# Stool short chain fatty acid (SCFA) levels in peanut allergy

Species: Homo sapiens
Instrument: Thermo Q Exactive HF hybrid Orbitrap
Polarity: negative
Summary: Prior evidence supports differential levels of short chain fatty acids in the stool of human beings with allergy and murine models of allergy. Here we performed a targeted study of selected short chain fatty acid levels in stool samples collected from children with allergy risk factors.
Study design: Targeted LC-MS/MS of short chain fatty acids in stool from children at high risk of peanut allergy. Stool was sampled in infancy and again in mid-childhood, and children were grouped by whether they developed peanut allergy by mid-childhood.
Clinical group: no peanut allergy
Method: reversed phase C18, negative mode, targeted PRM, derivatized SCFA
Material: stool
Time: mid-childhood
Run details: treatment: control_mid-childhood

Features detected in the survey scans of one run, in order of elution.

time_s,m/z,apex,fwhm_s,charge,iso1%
382,217.8654,1.6e4,65,-,-
382,256.9373,5.2e3,6,-,-
382,267.8483,5.0e3,34,-,-
382,174.9139,2.4e4,8,-,-
382,182.9212,1.4e4,6,-,-
382,180.9288,1.2e4,8,-,-
382,207.8772,6.1e3,14,-,-
382,158.0144,6.0e3,47,-,-
382,278.0785,5.9e3,4,-,-
382,165.9299,5.8e3,4,-,-
382,337.1159,1.3e4,2,-,-
382,174.9981,8.5e3,4,-,-
382,475.8603,5.3e3,3,-,-
382,377.8442,5.1e3,15,-,-
383,255.9510,1.5e4,65,-,-
383,196.9215,8.9e3,31,-,-
383,204.9366,5.1e3,13,-,-
383,407.8728,8.1e3,52,-,-
383,216.9370,6.4e3,7,-,-
383,390.8926,5.7e3,9,-,-
383,174.9334,5.3e3,3,-,-
383,189.1320,5.3e3,2,-,-
383,240.9248,5.1e3,10,-,-
383,235.8610,1.2e4,8,-,-
383,181.9169,1.0e4,52,-,-
383,334.0661,8.6e3,4,-,-
383,408.1895,8.4e3,3,-,-
383,280.9384,5.2e3,1,-,-
383,199.8991,9.5e3,1,-,-
383,366.8880,6.3e3,11,-,-
383,219.9499,6.1e3,8,-,-
383,189.0528,6.0e3,17,-,-
383,411.8554,6.0e3,12,-,-
384,247.1380,6.0e3,2,-,-
384,422.9456,5.2e3,3,-,-
384,433.8374,5.1e3,4,-,-
384,215.0096,3.5e4,2,-,-
384,162.0189,2.0e4,7,-,-
384,182.9211,1.1e4,2,-,-
384,367.2184,7.7e3,2,-,-
384,322.9141,5.3e3,10,-,-
384,325.0980,1.1e4,3,-,-
384,388.0940,7.7e3,3,-,-
384,199.0972,6.2e3,10,-,-
384,261.8926,5.5e3,4,-,-
384,183.9126,5.2e3,5,-,-
385,237.9561,5.6e3,18,-,-
385,434.8737,5.0e3,5,-,-
385,180.8129,5.2e3,4,-,-
385,364.1997,6.6e3,2,-,-
385,191.1445,1.9e4,3,-,-
385,177.9516,5.4e3,54,-,-
386,267.8871,5.8e3,11,-,-
386,164.8948,5.2e3,25,-,-
387,362.1477,1.0e4,2,-,-
387,161.8933,5.3e3,25,-,-
387,215.8683,2.5e4,64,-,-
387,199.8992,1.0e4,6,-,-
387,198.9223,6.4e3,6,-,-
387,458.8625,6.0e3,26,-,-
387,360.0456,1.7e4,3,-,-
387,308.0893,6.0e3,3,-,-
387,354.1676,5.2e3,2,-,-
388,182.9211,1.2e4,9,-,-
388,276.9225,5.2e3,13,-,-
388,174.9152,2.2e4,4,-,-
388,235.8632,1.1e4,4,-,-
388,196.9463,7.8e3,5,-,-
388,300.0396,5.9e3,3,-,-
388,228.9941,5.0e3,16,-,-
388,220.0726,1.5e4,3,-,-
388,160.8413,5.9e3,12,-,-
388,400.0379,5.8e3,2,-,-
388,222.9061,5.2e3,29,-,-
389,360.9538,3.1e4,3,-,-
389,362.9515,2.2e4,3,-,-
389,361.9622,1.2e4,3,-,-
389,363.9597,9.2e3,3,-,-
389,474.2476,8.1e3,2,-,-
389,323.1001,6.7e3,4,-,-
389,275.1141,6.5e3,6,-,-
389,378.0561,6.0e3,3,-,-
389,453.9270,5.4e3,8,-,-
389,393.2263,5.4e3,3,-,-
389,153.9811,5.2e3,10,-,-
389,332.0505,2.0e4,3,-,-
389,355.8557,7.1e3,6,-,-
389,256.9373,5.7e3,25,-,-
390,201.9057,5.7e3,3,-,-
390,308.9074,5.3e3,46,-,-
390,199.8991,9.2e3,2,-,-
390,475.8603,5.6e3,10,-,-
390,355.8938,5.8e3,4,-,-
390,294.0736,5.3e3,5,-,-
390,174.9134,1.7e4,3,-,-
390,291.8654,5.7e3,17,-,-
391,339.0771,6.4e3,2,-,-
391,163.9406,1.1e4,31,-,-
391,252.0990,1.1e4,3,-,-
391,174.9335,5.2e3,3,-,-
391,453.1270,5.5e3,5,-,-
392,166.0139,6.1e3,6,-,-
392,185.0062,5.6e3,21,-,-
392,224.8828,5.0e3,9,-,-
392,215.0096,3.0e4,1,-,-
392,174.9148,2.3e4,1,-,-
392,436.8777,1.6e4,118,-,-
392,180.9299,1.0e4,4,-,-
392,229.9372,7.7e3,16,-,-
392,366.8879,6.3e3,10,-,-
392,411.8553,6.3e3,12,-,-
392,250.8841,6.0e3,3,-,-
392,180.8121,5.7e3,6,-,-
392,441.8930,5.4e3,2,-,-
392,207.8780,5.3e3,14,-,-
392,274.0449,5.2e3,2,-,-
392,329.8388,5.0e3,10,-,-
392,206.0568,3.6e4,3,-,-
392,298.1046,1.3e4,2,-,-
392,221.9027,8.8e3,16,-,-
392,355.8555,6.8e3,3,-,-
392,317.8925,6.3e3,12,-,-
392,191.1073,5.7e3,4,-,-
392,318.8752,5.3e3,6,-,-
392,390.8750,1.1e4,65,-,-
392,344.1103,8.1e3,2,-,-
392,160.9147,5.2e3,5,-,-
393,179.0344,1.9e4,3,-,-
393,278.0785,8.4e3,3,-,-
393,336.0413,6.9e3,4,-,-
393,174.9971,2.2e4,3,-,-
393,277.0945,8.9e3,3,-,-
393,288.9148,6.1e3,13,-,-
393,194.9663,5.2e3,28,-,-
393,162.8383,5.1e3,6,-,-
393,199.8990,9.2e3,2,-,-
393,247.0224,8.0e3,3,-,-
393,276.9800,6.3e3,9,-,-
393,220.9128,5.4e3,17,-,-
393,287.9130,5.3e3,4,-,-
394,365.8893,9.2e3,2,-,-
394,453.9269,6.2e3,2,-,-
394,186.9334,5.5e3,6,-,-
394,409.1371,7.2e3,3,-,-
395,300.9195,6.4e3,11,-,-
395,332.9325,5.3e3,3,-,-
395,178.9935,5.3e3,6,-,-
395,199.0972,5.0e3,8,-,-
395,174.9965,2.2e4,4,-,-
395,193.0502,7.4e3,11,-,-
395,216.9370,5.0e3,6,-,-
395,181.0160,1.1e4,6,-,-
395,199.8990,8.7e3,2,-,-
395,225.9156,7.5e3,62,-,-
395,387.8767,5.8e3,2,-,-
395,365.9026,5.3e3,9,-,-
395,422.9455,5.2e3,7,-,-
395,267.8872,5.9e3,3,-,-
395,284.9323,5.1e3,8,-,-
395,415.8671,5.1e3,4,-,-
396,182.9212,1.1e4,12,-,-
396,334.8810,5.9e3,27,-,-
396,306.0711,1.2e4,3,-,-
396,334.9745,7.4e3,2,-,-
396,342.0948,6.2e3,3,-,-
396,392.8468,5.6e3,4,-,-
396,337.1159,2.5e4,3,-,-
396,301.0794,1.9e4,3,-,-
396,470.2164,8.8e3,2,-,-
396,340.1346,8.1e3,3,-,-
396,319.1051,6.6e3,2,-,-
396,315.8642,5.8e3,8,-,-
397,481.8773,5.4e3,3,-,-
397,204.9366,5.3e3,9,-,-
397,239.9351,5.0e3,2,-,-
397,298.8877,5.6e3,28,-,-
397,226.9001,5.2e3,7,-,-
397,174.9147,2.4e4,6,-,-
397,280.0943,2.8e4,3,-,-
397,199.8992,9.2e3,2,-,-
397,280.9385,6.0e3,13,-,-
397,354.8960,5.4e3,2,-,-
397,396.8825,5.1e3,6,-,-
398,355.8557,5.8e3,7,-,-
398,348.0819,5.2e3,2,-,-
398,299.1153,1.7e4,3,-,-
398,165.8937,5.1e3,6,-,-
398,194.9664,5.1e3,2,-,-
399,211.0461,3.3e4,3,-,-
399,255.0109,1.8e4,3,-,-
399,377.9513,1.8e4,3,-,-
399,299.9349,1.5e4,3,-,-
399,281.0103,9.2e3,3,-,-
399,291.1103,7.0e3,2,-,-
399,271.9247,6.0e3,47,-,-
399,174.9334,5.0e3,2,-,-
399,359.9463,1.1e4,2,-,-
399,180.8125,5.6e3,10,-,-
399,310.9632,5.3e3,2,-,-
399,252.0991,1.9e4,3,-,-
